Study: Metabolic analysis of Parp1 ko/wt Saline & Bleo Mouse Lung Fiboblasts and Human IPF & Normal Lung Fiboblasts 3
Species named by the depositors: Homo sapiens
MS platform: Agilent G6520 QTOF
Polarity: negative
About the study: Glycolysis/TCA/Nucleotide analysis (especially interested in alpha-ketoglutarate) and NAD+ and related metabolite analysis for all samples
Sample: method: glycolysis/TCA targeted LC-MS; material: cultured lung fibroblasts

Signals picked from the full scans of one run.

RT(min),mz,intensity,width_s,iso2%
7.44,698.262,7.3e2,65,-
7.46,129.091,2.2e3,25,-
7.46,709.610,1.1e3,12,-
7.47,193.052,1.6e3,47,-
7.47,608.318,1.3e3,36,-
7.47,540.137,8.4e2,9,-
7.47,235.181,8.0e2,6,-
7.47,185.117,7.8e2,6,-
7.49,319.090,7.7e2,11,-
7.51,883.530,1.3e3,20,-
7.51,865.572,1.1e3,8,-
7.51,121.035,1.0e3,26,-
7.51,305.015,9.6e2,26,-
7.51,223.021,8.0e2,19,-
7.52,175.095,3.4e3,26,-
7.52,710.613,7.8e2,16,-
7.52,176.990,7.6e2,18,-
7.54,145.086,2.1e3,24,-
7.54,711.624,1.5e3,21,-
7.54,884.540,1.4e3,26,-
7.54,887.558,8.6e2,52,-
7.56,888.572,1.9e3,26,-
7.56,890.588,1.9e3,39,-
7.56,595.287,1.8e3,28,-
7.56,573.293,1.3e3,25,-
7.56,709.611,1.0e3,7,-
7.56,203.085,9.6e2,10,-
7.56,242.167,8.6e2,7,-
7.56,617.268,8.2e2,18,-
7.56,227.117,7.8e2,25,-
7.57,858.519,9.6e2,6,-
7.57,968.992,7.6e2,9,-
7.57,151.046,7.3e2,14,-
7.59,882.526,1.9e3,21,-
7.59,176.044,1.5e3,63,-
7.59,133.013,9.2e2,18,-
7.59,557.306,8.0e2,40,-
7.61,881.516,8.5e2,25,-
7.61,357.933,7.9e2,7,-
7.62,390.196,2.1e3,40,-
7.62,270.207,1.3e3,18,-
7.62,807.995,1.2e3,16,-
7.62,251.161,9.9e2,7,-
7.62,199.166,9.2e2,37,-
7.62,379.245,8.2e2,15,-
7.62,540.144,7.7e2,11,-
7.66,880.512,1.1e3,22,-
7.67,271.207,2.2e3,34,-
7.67,490.293,1.3e3,32,-
7.67,703.445,1.3e3,17,-
7.67,317.208,1.0e3,47,-
7.67,172.104,7.4e2,8,-
7.69,316.192,2.7e3,33,-
7.69,233.119,2.6e3,45,-
7.69,237.092,1.6e3,12,-
7.69,892.604,1.2e3,29,-
7.69,208.070,1.2e3,36,-
7.69,176.990,9.8e2,7,-
7.69,223.139,7.3e2,10,-
7.69,859.526,7.3e2,10,-
7.71,854.497,2.3e3,24,-
7.71,189.127,2.0e3,31,-
7.71,293.074,8.1e2,26,-
7.72,159.102,2.5e3,25,-
7.72,179.056,1.6e3,34,-
7.72,856.509,1.3e3,30,-
7.74,860.543,1.9e3,33,-
7.74,546.319,8.8e2,30,-
7.74,150.931,7.6e2,7,-
7.76,349.201,2.6e3,35,-
7.76,185.116,8.0e2,16,-
7.77,171.135,1.8e3,75,-
7.77,706.633,7.8e2,21,-
7.77,331.193,7.4e2,16,-
7.77,242.169,7.3e2,6,-
7.79,157.086,1.0e3,27,-
7.79,391.205,1.0e3,29,-
7.79,183.009,8.8e2,26,-
7.81,239.080,7.6e2,11,-
7.84,237.091,2.0e3,34,-
7.84,861.546,1.1e3,37,-
7.84,269.251,7.7e2,11,-
7.84,242.173,7.3e2,11,-
7.86,858.527,1.4e3,35,-
7.86,357.927,8.0e2,27,-
7.87,285.101,2.0e3,85,-
7.87,831.495,1.1e3,7,-
7.87,172.960,1.1e3,6,-
7.87,1008.000,9.5e2,46,-
7.87,421.215,9.1e2,16,-
7.87,347.009,7.5e2,34,-
7.89,196.076,8.2e2,11,-
7.89,223.135,7.7e2,19,-
7.91,223.018,8.7e2,14,-
7.92,852.568,9.3e2,9,-
7.94,830.497,2.7e3,22,-
7.94,894.617,9.0e2,26,-
7.94,417.763,7.4e2,23,-
7.96,299.002,7.5e2,36,-
7.97,821.520,1.5e3,22,-
7.97,193.053,1.4e3,54,-
8.01,867.592,2.6e3,24,-
8.01,143.109,1.2e3,11,-
8.01,187.094,8.4e2,25,-
8.01,404.760,8.4e2,16,-
8.01,827.570,7.8e2,9,-
8.02,825.549,1.7e3,25,-
8.02,176.047,1.4e3,11,-
8.02,724.500,9.3e2,21,-
8.02,183.009,7.6e2,17,-
8.04,172.958,1.1e3,30,-
8.04,139.983,1.1e3,18,-
8.04,131.072,9.5e2,20,-
8.04,749.513,8.2e2,34,-
8.04,194.096,7.4e2,12,-
8.06,794.533,1.5e3,20,-
8.07,822.531,3.2e3,22,-
8.07,868.603,2.9e3,24,-
8.07,820.515,2.7e3,23,-
8.07,853.575,7.3e2,34,-
8.09,723.498,1.7e3,25,-
8.11,983.998,2.1e3,101,-
8.11,826.553,1.8e3,37,-
8.11,428.182,8.3e2,4,-
8.12,870.620,2.5e3,27,-
8.12,404.755,8.7e2,9,-
8.14,845.608,2.2e3,24,-
8.14,464.166,1.2e3,12,-
8.14,830.583,9.0e2,20,-
8.16,176.044,1.2e3,50,-
8.16,129.092,7.8e2,18,-
8.17,768.520,8.8e2,21,-
8.17,766.508,7.8e2,24,-
8.19,871.626,1.5e3,28,-
8.19,237.093,1.2e3,15,-
8.19,247.041,9.7e2,19,-
8.19,828.568,9.5e2,20,-
8.19,420.226,8.7e2,32,-
8.19,725.514,8.5e2,26,-
8.21,1176.233,1.4e3,81,-
8.21,149.056,1.0e3,8,-
8.21,781.489,8.1e2,11,-
8.22,442.122,7.6e2,18,-
8.24,149.058,9.3e2,41,-
8.24,315.194,8.3e2,9,-
8.24,299.000,7.6e2,9,-
8.26,462.174,2.1e3,45,-
8.26,800.544,1.7e3,21,-
8.26,176.988,1.0e3,33,-
8.26,897.017,1.0e3,99,-
8.26,161.045,1.0e3,62,-
8.27,798.527,1.6e3,22,-
8.27,715.971,8.9e2,55,-
8.27,199.170,7.7e2,38,-
8.29,419.224,3.3e3,41,-
8.29,781.484,8.7e2,13,-
8.29,696.257,7.8e2,5,-
8.29,814.806,7.6e2,7,-
8.31,172.099,1.3e3,43,-
8.31,780.026,1.2e3,222,-
8.31,333.207,9.5e2,22,-
8.31,444.120,8.2e2,18,-
8.32,524.174,2.5e3,39,-
8.32,116.971,1.2e3,15,-
8.32,385.245,9.1e2,25,-
8.34,802.558,3.1e3,54,25
8.34,780.480,1.7e3,19,-
8.34,701.509,1.7e3,19,-
8.34,850.552,1.5e3,17,-
8.34,428.178,1.5e3,38,-
8.34,852.563,1.2e3,7,-
8.36,792.556,2.1e3,25,-
8.36,426.198,1.5e3,33,-
8.36,723.503,1.0e3,7,-
8.37,848.542,1.9e3,20,-
8.37,772.524,1.8e3,13,-
8.37,560.150,1.2e3,40,-
8.37,303.226,1.1e3,23,-
8.37,181.067,1.0e3,6,-
8.37,367.209,8.9e2,25,-
8.37,407.159,7.6e2,10,-
8.39,464.163,1.6e3,42,-
8.39,852.573,1.3e3,34,-
8.39,301.158,9.7e2,29,-
8.39,463.175,9.1e2,26,-
8.39,1008.007,8.8e2,7,-
8.39,835.342,7.5e2,14,-
8.41,393.766,1.1e3,9,-
8.41,129.091,8.4e2,16,-
8.41,174.094,7.5e2,17,-
8.42,744.516,1.7e3,16,-
8.42,294.069,7.6e2,16,-
8.42,756.478,7.3e2,17,-
8.44,1062.018,1.1e3,79,-
8.46,381.256,1.2e3,18,-
8.46,116.972,1.2e3,59,-
8.46,327.031,9.7e2,29,-
8.46,116.076,9.4e2,8,-
8.46,305.248,8.1e2,43,-
8.46,183.006,7.7e2,18,-
8.47,746.512,1.6e3,9,-
8.47,341.003,1.5e3,31,-
8.47,349.076,1.3e3,23,-
8.47,792.260,8.0e2,9,-
8.49,557.134,2.3e3,32,-
8.49,303.227,1.0e3,11,-
8.49,430.191,8.7e2,30,-
8.51,638.251,2.2e3,29,-
8.51,694.278,1.3e3,29,-
8.51,220.118,1.1e3,17,-
8.51,177.041,1.1e3,46,-
8.51,270.085,8.2e2,9,-
8.52,235.178,1.1e3,21,-
8.52,172.958,1.0e3,22,-
8.52,748.512,9.1e2,16,-
8.54,406.149,2.8e3,41,-
8.54,771.240,2.3e3,35,-
8.54,268.222,8.9e2,15,-
8.56,306.048,1.8e3,36,-
8.59,573.107,2.2e3,30,-
8.59,299.003,8.9e2,23,-
8.59,696.259,8.9e2,12,-
8.59,357.931,7.6e2,50,-
8.61,537.157,1.1e3,28,-
8.61,208.071,1.0e3,24,-
8.61,174.990,8.1e2,35,-
8.64,278.151,1.3e3,19,-
8.64,289.054,9.1e2,13,-
8.64,235.181,7.8e2,11,-
8.66,442.124,1.2e3,30,-
8.67,325.031,2.6e3,34,-
8.67,163.040,1.4e3,30,-
8.67,188.103,9.3e2,21,-
8.67,445.204,8.3e2,15,-
8.67,208.072,7.5e2,11,-
8.67,159.080,7.4e2,12,-
8.69,241.215,1.7e3,37,-
8.69,370.230,7.5e2,27,-
8.71,541.134,2.4e3,54,-
8.71,540.141,1.3e3,45,-
8.71,235.177,9.7e2,13,-
8.72,364.087,9.2e2,14,-
8.72,99.008,8.3e2,20,-
8.72,537.164,7.5e2,8,-
8.74,514.282,1.9e3,28,-
8.74,682.588,1.6e3,26,-
8.74,253.217,1.5e3,66,-
8.74,193.058,1.3e3,32,-
8.74,706.463,1.3e3,23,-
8.74,171.055,1.1e3,12,-
8.74,405.258,1.0e3,22,-
8.74,298.999,7.4e2,4,-
8.76,369.227,2.2e3,34,-
8.76,184.097,2.0e3,21,-
8.76,171.051,1.1e3,9,-
8.76,405.204,1.0e3,25,-
8.76,146.081,9.3e2,14,-
8.77,192.066,3.4e3,24,-
8.77,414.068,1.8e3,13,-
8.77,495.187,1.3e3,12,-
8.77,172.099,1.2e3,17,-
8.77,252.156,9.8e2,13,-
8.77,237.144,8.9e2,8,-
8.79,430.042,1.1e3,10,-
8.81,783.504,8.2e2,6,-
8.81,1007.995,8.0e2,12,-
8.81,382.112,7.3e2,17,-
8.82,391.280,1.5e3,25,-
8.82,371.084,1.2e3,18,-
8.82,130.088,1.1e3,9,-
8.82,748.521,9.5e2,17,-
8.82,578.192,9.4e2,21,-
8.82,470.106,8.3e2,8,-
8.84,74.024,2.0e3,20,-
8.84,331.127,1.9e3,13,-
8.84,451.089,1.9e3,29,-
8.84,204.066,7.8e2,21,-
8.86,381.108,2.8e3,20,-
8.86,410.129,1.5e3,20,-
8.86,136.035,1.4e3,8,-
8.86,221.018,9.4e2,8,-
8.86,886.556,9.0e2,14,-
8.87,247.040,2.2e3,26,-
8.87,354.235,1.8e3,27,-
8.87,721.501,1.0e3,21,-
8.87,173.096,8.2e2,13,-
8.89,485.120,2.4e3,44,-
8.89,408.148,2.1e3,21,-
8.89,285.105,1.6e3,23,-
8.89,223.074,7.9e2,28,-
8.89,129.090,7.7e2,26,-
8.91,684.601,1.5e3,21,-
8.91,465.286,8.7e2,24,-
8.91,783.495,7.8e2,12,-
8.92,423.093,2.1e3,23,-
8.92,351.218,1.6e3,15,-
8.92,261.060,1.5e3,105,-
8.92,631.142,9.6e2,20,-
8.92,660.158,8.8e2,34,-
8.92,604.144,8.4e2,20,-
8.92,223.021,8.3e2,32,-
8.92,658.176,8.0e2,27,-
8.92,969.001,7.9e2,38,-
8.92,113.022,7.3e2,33,-
8.94,602.148,2.6e3,55,-
8.94,221.023,1.2e3,13,-
8.94,158.082,1.0e3,33,-
8.94,727.167,9.7e2,11,-
8.94,789.025,8.7e2,17,-
8.94,881.160,8.2e2,20,-
8.96,117.055,2.6e3,31,-
8.96,727.161,1.3e3,17,-
8.96,299.003,9.0e2,17,-
8.96,631.151,8.9e2,12,-
8.97,208.069,7.5e2,26,-
8.99,347.000,2.5e3,18,-
8.99,228.050,2.1e3,20,-
8.99,852.178,1.6e3,23,-
8.99,978.975,1.3e3,60,-
8.99,977.192,1.3e3,45,-
8.99,242.078,8.4e2,12,-
8.99,603.150,8.0e2,19,-
9.01,1102.208,1.1e3,42,-
9.01,1162.071,7.5e2,6,-
9.02,773.058,9.0e2,24,-
9.02,756.150,8.4e2,22,-
9.04,896.049,2.9e3,37,-
9.04,796.023,7.6e2,56,-
9.06,176.987,7.4e2,10,-
9.07,348.997,2.3e3,15,-
9.07,130.086,1.1e3,13,-
9.07,383.116,8.0e2,12,-
9.07,174.994,7.7e2,5,-
9.07,136.035,7.5e2,6,-
9.09,995.026,1.4e3,48,-
9.09,1008.009,8.9e2,25,-
9.11,1037.066,8.0e2,45,-
9.12,125.110,1.2e3,9,-
9.17,1002.108,2.9e3,27,-
9.17,1003.206,1.1e3,35,-
9.22,171.137,1.2e3,34,-
9.24,1129.123,7.8e2,28,-
9.26,481.959,7.5e2,8,-
9.27,121.029,1.9e3,9,-
9.27,1190.125,1.0e3,11,-
9.27,999.605,1.0e3,15,-
9.27,1023.086,8.0e2,43,-
9.29,937.098,1.0e3,28,-
9.29,875.587,9.7e2,18,-
9.31,502.048,2.3e3,33,-
9.31,936.597,2.1e3,25,-
9.31,1189.628,1.9e3,22,-
9.31,252.022,1.0e3,5,-
9.31,377.272,1.0e3,9,-
9.31,299.001,9.5e2,15,-
9.31,1046.007,8.5e2,44,-
9.32,1128.122,2.3e3,26,-
9.32,1003.107,2.1e3,27,-
9.32,938.093,9.7e2,24,-
9.32,146.026,9.4e2,19,-
9.32,897.045,8.4e2,16,-
9.36,121.030,2.0e3,32,-
9.36,1198.621,7.9e2,35,-
9.37,494.241,1.9e3,20,-
9.37,1146.105,1.1e3,35,-
9.39,370.230,1.7e3,25,-
9.39,471.102,1.1e3,6,-
9.41,1008.002,9.2e2,61,-
9.42,1062.095,2.3e3,4,-
9.42,1021.090,1.6e3,38,-
9.44,451.089,1.4e3,41,-
9.44,305.023,8.9e2,9,-
9.47,174.991,8.1e2,29,-
9.49,178.050,2.6e3,17,-
9.49,727.164,1.2e3,30,-
9.49,898.070,1.0e3,48,-
9.51,227.199,1.3e3,15,-
9.51,144.063,1.0e3,16,-
9.52,152.002,3.2e3,40,-
9.52,912.048,1.4e3,21,-
9.52,176.044,8.5e2,8,-
9.54,787.034,1.4e3,52,-
9.54,222.135,8.5e2,12,-
9.56,771.059,2.5e3,48,38
9.56,377.268,7.6e2,14,-
9.57,521.031,3.2e3,55,-
9.57,537.004,1.8e3,35,-
9.57,437.073,1.6e3,59,-
9.57,288.976,8.0e2,33,-
9.57,789.028,7.6e2,28,-
9.57,196.027,7.3e2,12,-
9.59,807.988,1.6e3,171,-
9.59,646.045,1.0e3,28,-
9.59,176.041,1.0e3,28,-
9.59,391.283,9.3e2,26,-
9.59,272.998,7.9e2,15,-
9.59,179.052,7.7e2,25,-
9.59,523.027,7.4e2,31,-
9.61,286.977,3.3e3,40,-
9.61,410.128,9.2e2,36,-
